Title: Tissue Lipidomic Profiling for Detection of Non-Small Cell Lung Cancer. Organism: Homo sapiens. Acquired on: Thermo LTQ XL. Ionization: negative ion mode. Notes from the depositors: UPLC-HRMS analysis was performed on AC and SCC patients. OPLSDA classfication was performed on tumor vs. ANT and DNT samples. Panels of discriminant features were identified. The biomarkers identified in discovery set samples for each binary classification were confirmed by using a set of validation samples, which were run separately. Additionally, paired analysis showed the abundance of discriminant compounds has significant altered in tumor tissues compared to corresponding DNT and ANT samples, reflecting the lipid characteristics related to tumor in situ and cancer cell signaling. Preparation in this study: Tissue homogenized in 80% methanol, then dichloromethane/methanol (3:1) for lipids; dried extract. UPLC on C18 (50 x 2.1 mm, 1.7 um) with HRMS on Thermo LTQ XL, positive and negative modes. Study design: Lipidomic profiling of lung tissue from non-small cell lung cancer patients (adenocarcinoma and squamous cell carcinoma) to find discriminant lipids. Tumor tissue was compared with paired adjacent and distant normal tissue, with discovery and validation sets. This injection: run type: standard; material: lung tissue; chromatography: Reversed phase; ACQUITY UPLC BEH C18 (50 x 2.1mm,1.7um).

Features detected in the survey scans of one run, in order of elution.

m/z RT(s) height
201.0414 333 3.9e4
724.9108 333 2.8e4
387.0106 333 2.6e4
123.0553 333 2.4e4
235.0627 335 3.9e4
208.0623 335 2.8e4
124.0393 336 4.0e4
102.9555 336 2.6e4
250.9650 336 2.5e4
216.9971 336 2.4e4
213.0778 336 2.3e4
528.0859 336 2.1e4
255.0724 336 2.0e4
245.9837 336 1.6e4
238.9318 337 4.5e4
100.9323 337 3.1e4
161.8933 337 2.9e4
111.0188 337 2.8e4
767.5324 337 2.7e4
235.9261 337 2.7e4
236.0574 337 2.2e4
353.2012 337 2.1e4
253.0202 337 2.1e4
182.9205 337 2.0e4
216.0070 338 3.5e4
353.9551 338 3.2e4
211.8824 338 2.9e4
201.1128 338 2.6e4
728.5331 338 2.5e4
195.0308 338 2.0e4
103.0388 339 3.2e4
259.9340 339 3.1e4
118.0286 339 3.0e4
151.0504 339 2.5e4
650.5570 339 2.3e4
171.8336 340 3.7e4
298.0038 340 2.3e4
212.0464 340 2.0e4
187.0255 342 3.6e4
357.9531 342 3.1e4
